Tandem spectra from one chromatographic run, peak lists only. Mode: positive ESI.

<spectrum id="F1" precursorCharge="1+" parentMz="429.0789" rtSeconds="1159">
<productMz>183.058 200.101 243.915 265.065 269.228 270.019 282.925 288.228 295.265 298.263 301.201 305.263 308.245 314.311 317.181 335.197 338.416 339.012 339.921 341.034 343.387 354.912 357.987 361.883 369.137 370.325 371.343 382.066 382.978 384.860 386.981 388.108 392.264 393.306 399.193 401.437</productMz>
<h>327 243 110 112 246 251 362 172 201 108 114 113 118 97 153 97 164 731 225 169 106 153 97 87 111 279 122 174 999 169 581 768 112 281 162 150</h>
</spectrum>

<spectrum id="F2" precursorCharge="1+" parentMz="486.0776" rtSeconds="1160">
<productMz>246.844 257.039 299.860 305.090 312.935 313.956 315.333 331.382 338.128 340.880 347.191 350.014 352.829 362.075 365.041 367.121 385.698 387.333 394.149 398.928 403.938 409.781 412.898 418.864 428.665 429.314 439.049 440.060 440.990 443.659 445.270 447.099 449.154 456.313 457.160 461.873</productMz>
<h>119 146 130 72 142 198 98 142 91 393 120 62 90 161 332 65 90 123 68 999 181 63 99 73 71 88 844 557 361 125 170 97 185 65 100 96</h>
</spectrum>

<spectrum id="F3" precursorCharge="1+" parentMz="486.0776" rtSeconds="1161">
<productMz>257.086 259.161 289.256 305.236 313.204 340.944 349.000 350.310 351.221 359.140 361.161 365.000 374.065 398.974 409.140 418.978 420.985 423.030 425.260 426.982 429.083 430.315 439.147 440.122 440.986 443.118 443.924 444.780 445.840 449.266 449.985 451.147 453.157 455.113 459.024 474.239</productMz>
<h>116 32 40 75 95 106 44 49 34 52 41 108 71 391 33 48 60 87 33 55 34 32 200 124 79 40 105 999 40 32 59 33 59 36 47 36</h>
</spectrum>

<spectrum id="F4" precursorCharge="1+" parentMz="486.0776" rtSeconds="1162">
<productMz>192.910 241.075 257.153 310.032 330.257 340.715 350.199 365.090 368.395 379.163 384.733 395.893 398.885 401.185 403.844 407.144 411.320 416.249 422.022 423.020 425.115 426.927 428.347 436.943 439.003 440.029 440.966 443.059 444.167 444.689 445.386 446.079 449.280 450.123 454.308 457.015</productMz>
<h>57 117 281 43 47 49 94 81 51 44 63 62 352 48 45 46 47 88 99 84 83 139 50 107 586 422 233 60 579 999 100 60 83 128 52 52</h>
</spectrum>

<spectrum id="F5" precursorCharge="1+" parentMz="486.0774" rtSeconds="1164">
<productMz>178.161 208.997 209.862 257.145 259.164 261.162 266.973 314.101 334.061 339.056 351.287 354.298 355.304 359.094 365.104 372.221 398.940 404.667 421.981 423.457 424.879 426.248 429.068 431.007 438.991 440.181 441.121 443.154 445.235 449.126 450.053 451.084 453.314 462.756 465.116 469.148</productMz>
<h>85 128 53 252 53 54 59 61 49 78 108 52 79 46 252 58 204 63 60 76 145 59 174 46 999 160 120 114 170 73 92 90 83 60 48 56</h>
</spectrum>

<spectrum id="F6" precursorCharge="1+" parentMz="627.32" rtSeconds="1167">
<productMz>203.001 220.989 255.117 259.042 271.120 277.081 332.986 350.679 547.235 564.993</productMz>
<h>31 46 22 31 52 104 999 67 27 724</h>
</spectrum>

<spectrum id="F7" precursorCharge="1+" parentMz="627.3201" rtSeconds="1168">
<productMz>203.021 221.019 259.059 271.132 277.029 333.127 547.095 565.094</productMz>
<h>34 42 26 46 109 999 26 794</h>
</spectrum>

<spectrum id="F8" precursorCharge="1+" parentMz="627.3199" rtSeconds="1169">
<productMz>202.936 221.041 255.117 259.071 271.111 277.026 333.068 350.748 547.332 565.042</productMz>
<h>26 48 28 30 46 123 999 68 24 802</h>
</spectrum>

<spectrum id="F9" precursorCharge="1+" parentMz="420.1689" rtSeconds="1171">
<productMz>353.081 357.198 360.890 373.008 373.928 374.870 377.038 378.117 379.015 379.894 383.271</productMz>
<h>34 26 34 71 999 27 21 109 794 26 47</h>
</spectrum>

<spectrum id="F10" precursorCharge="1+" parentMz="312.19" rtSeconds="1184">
<productMz>209.069 237.033 238.108 255.037 255.919</productMz>
<h>38 999 131 213 35</h>
</spectrum>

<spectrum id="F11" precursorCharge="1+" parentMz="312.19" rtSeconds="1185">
<productMz>209.127 237.089 238.060 255.036 256.040</productMz>
<h>39 999 125 226 30</h>
</spectrum>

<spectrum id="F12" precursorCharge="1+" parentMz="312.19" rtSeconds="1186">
<productMz>209.128 237.064 238.027 255.011 256.077 265.095</productMz>
<h>33 999 136 235 25 21</h>
</spectrum>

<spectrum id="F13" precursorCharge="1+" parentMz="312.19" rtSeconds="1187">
<productMz>209.178 237.114 238.082 255.053 256.075 265.105</productMz>
<h>35 999 129 221 31 21</h>
</spectrum>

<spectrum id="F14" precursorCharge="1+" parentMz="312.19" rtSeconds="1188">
<productMz>209.088 237.087 238.080 255.046 256.018 265.099</productMz>
<h>32 999 132 220 33 20</h>
</spectrum>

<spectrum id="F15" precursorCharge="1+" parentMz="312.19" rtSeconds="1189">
<productMz>209.154 237.052 238.039 255.024 256.049</productMz>
<h>36 999 134 219 32</h>
</spectrum>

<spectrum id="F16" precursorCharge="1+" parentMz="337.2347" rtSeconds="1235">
<productMz>127.032 128.060 129.045 133.166 173.086 174.187 187.227 207.220 224.132 242.217 243.169 254.938 256.281 264.119 273.257 283.303 290.094 291.079 295.046 295.809 300.684 301.305 307.049 318.054</productMz>
<h>999 48 292 22 173 24 20 25 31 44 20 26 74 22 38 23 135 94 131 571 24 48 62 66</h>
</spectrum>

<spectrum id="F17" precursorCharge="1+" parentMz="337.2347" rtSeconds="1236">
<productMz>127.007 128.169 129.027 173.120 213.076 214.046 256.322 263.127 272.227 273.037 289.239 290.124 290.975 293.911 294.984 295.808 296.996 301.130 303.198 318.258</productMz>
<h>999 34 297 146 22 24 61 21 23 25 33 59 97 57 121 329 31 50 31 61</h>
</spectrum>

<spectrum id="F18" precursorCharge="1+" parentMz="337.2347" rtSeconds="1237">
<productMz>127.009 128.125 129.101 145.116 173.060 273.125 290.097 291.199 292.066 292.831 294.868 295.726 301.176</productMz>
<h>999 30 306 43 122 23 22 65 35 30 85 315 50</h>
</spectrum>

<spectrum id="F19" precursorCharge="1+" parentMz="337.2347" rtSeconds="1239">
<productMz>126.967 128.145 129.036 173.167 256.164 280.925 290.937 295.071 295.916 301.044 307.235 337.236</productMz>
<h>999 42 290 109 33 28 46 48 193 40 44 363</h>
</spectrum>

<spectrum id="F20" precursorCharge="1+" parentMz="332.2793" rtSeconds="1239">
<productMz>107.028 121.121 135.109 190.996 209.131 289.791 290.818 291.809 295.130 297.095</productMz>
<h>20 51 230 999 40 47 155 30 25 957</h>
</spectrum>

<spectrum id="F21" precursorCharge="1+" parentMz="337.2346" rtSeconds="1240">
<productMz>127.000 128.081 128.993 173.172 256.207 281.165 283.239 290.926 295.064 295.828</productMz>
<h>999 29 238 86 44 27 22 31 108 210</h>
</spectrum>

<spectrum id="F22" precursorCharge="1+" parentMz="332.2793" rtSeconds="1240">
<productMz>107.019 135.092 190.164 191.028 240.143 241.295 289.898 290.757 291.910 295.178 297.143</productMz>
<h>28 227 25 999 31 24 63 243 42 36 922</h>
</spectrum>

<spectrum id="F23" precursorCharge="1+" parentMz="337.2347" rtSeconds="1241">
<productMz>127.068 128.091 129.067 173.078 256.264 281.303 290.964 295.029 295.846 301.216 304.130</productMz>
<h>999 47 328 61 23 29 58 49 200 25 27</h>
</spectrum>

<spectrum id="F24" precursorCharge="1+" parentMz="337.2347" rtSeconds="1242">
<productMz>127.026 129.008 173.103 256.313 290.211 290.980 292.228 294.981 295.827</productMz>
<h>999 264 63 32 23 52 43 40 246</h>
</spectrum>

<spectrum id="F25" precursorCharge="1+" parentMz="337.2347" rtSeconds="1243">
<productMz>127.004 128.099 129.032 173.097 273.043 289.982 291.016 294.925 295.889 301.294 337.233</productMz>
<h>999 59 264 39 22 27 55 104 291 28 463</h>
</spectrum>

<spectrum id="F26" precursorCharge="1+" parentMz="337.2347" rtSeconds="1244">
<productMz>127.043 128.026 129.026 180.045 256.266 273.272 290.907 294.098 295.044 295.810 296.771 301.309 307.178 307.779</productMz>
<h>999 67 294 21 49 29 48 36 100 546 45 36 33 25</h>
</spectrum>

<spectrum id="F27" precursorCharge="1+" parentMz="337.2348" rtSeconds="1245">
<productMz>127.015 128.093 129.018 290.866 292.029 295.029 295.884</productMz>
<h>999 53 307 50 21 91 296</h>
</spectrum>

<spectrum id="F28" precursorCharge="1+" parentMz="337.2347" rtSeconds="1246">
<productMz>127.011 127.912 129.003 256.152 290.164 291.053 294.857 295.750 297.000</productMz>
<h>999 49 247 29 34 25 30 259 22</h>
</spectrum>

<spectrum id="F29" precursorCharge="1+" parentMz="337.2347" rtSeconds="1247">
<productMz>127.004 128.111 129.019 256.237 281.128 291.011 294.972 295.811 296.980</productMz>
<h>999 38 322 28 32 24 47 186 31</h>
</spectrum>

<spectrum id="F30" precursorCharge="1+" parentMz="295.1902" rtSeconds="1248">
<productMz>85.049 137.093 139.141 161.054 175.134 179.109 193.108 195.063 203.102 221.017 225.010 239.087 249.178 259.102 267.077</productMz>
<h>32 22 49 46 50 39 64 40 127 999 29 374 101 25 38</h>
</spectrum>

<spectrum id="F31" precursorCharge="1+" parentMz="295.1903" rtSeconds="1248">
<productMz>85.038 137.105 139.112 161.085 175.071 179.119 193.120 195.117 203.067 221.121 225.082 239.076 249.156 259.195 267.141</productMz>
<h>34 25 54 47 50 43 64 40 128 999 21 405 88 35 40</h>
</spectrum>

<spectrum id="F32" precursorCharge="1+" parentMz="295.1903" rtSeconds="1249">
<productMz>85.045 137.093 139.065 161.040 175.124 179.091 185.076 193.129 195.129 203.069 221.064 225.112 239.104 249.139 259.113 267.101</productMz>
<h>34 26 57 51 51 36 25 63 41 128 999 23 409 87 32 37</h>
</spectrum>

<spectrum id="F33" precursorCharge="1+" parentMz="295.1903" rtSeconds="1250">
<productMz>85.060 139.137 161.122 175.124 179.026 185.029 193.116 195.145 203.124 221.036 225.029 239.092 249.098 259.119 267.148</productMz>
<h>31 54 49 55 35 23 66 42 134 999 24 379 93 29 39</h>
</spectrum>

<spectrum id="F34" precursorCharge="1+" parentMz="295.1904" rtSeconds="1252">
<productMz>85.003 137.120 139.137 161.144 175.028 179.034 193.119 195.144 203.034 221.079 225.064 239.039 249.122 259.159 267.074</productMz>
<h>36 23 46 49 57 38 63 40 117 999 23 426 103 24 34</h>
</spectrum>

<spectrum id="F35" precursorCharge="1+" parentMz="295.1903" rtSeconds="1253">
<productMz>85.050 137.118 139.122 161.054 175.165 179.130 193.079 195.094 203.122 221.070 239.098 249.146 259.094 267.176</productMz>
<h>34 25 57 58 50 28 63 39 135 999 435 113 26 37</h>
</spectrum>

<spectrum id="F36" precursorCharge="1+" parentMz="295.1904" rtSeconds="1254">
<productMz>85.030 137.088 139.136 161.113 175.098 179.024 193.087 195.089 203.066 221.062 225.054 239.069 249.068 259.155 267.104</productMz>
<h>30 21 48 43 41 37 69 42 120 999 20 388 98 25 39</h>
</spectrum>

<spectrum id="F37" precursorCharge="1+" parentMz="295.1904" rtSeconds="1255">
<productMz>85.042 137.152 139.174 161.104 175.070 179.103 193.118 195.218 203.116 221.097 225.083 239.095 249.129 259.125 267.146</productMz>
<h>29 22 45 47 44 41 65 34 123 999 27 382 97 26 39</h>
</spectrum>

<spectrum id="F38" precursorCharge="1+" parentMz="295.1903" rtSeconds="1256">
<productMz>85.034 137.072 139.127 161.031 175.094 179.053 193.100 195.079 203.101 221.021 224.993 239.069 249.107 259.071 267.111</productMz>
<h>28 21 50 38 46 30 65 39 111 999 21 376 86 24 38</h>
</spectrum>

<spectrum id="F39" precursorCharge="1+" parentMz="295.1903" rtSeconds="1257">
<productMz>85.097 137.067 139.083 161.086 175.084 179.077 193.086 195.093 203.073 221.031 224.961 239.055 249.185 259.070 267.106</productMz>
<h>31 21 53 46 45 39 56 45 122 999 22 428 92 23 40</h>
</spectrum>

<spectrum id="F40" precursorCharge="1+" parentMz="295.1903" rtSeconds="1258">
<productMz>85.043 139.122 161.110 175.124 179.029 193.099 195.146 203.089 221.102 225.104 239.070 249.105 259.141 267.170</productMz>
<h>38 58 52 47 34 65 39 118 999 25 391 94 25 40</h>
</spectrum>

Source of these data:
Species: Thalassiosira pseudonana
Mass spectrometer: Thermo Scientific LTQ FT Ultra
Sample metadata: method: reverse phase LC, LTQ FT Ultra, ESI positive; extract: 90:10 water:acetonitrile
Study: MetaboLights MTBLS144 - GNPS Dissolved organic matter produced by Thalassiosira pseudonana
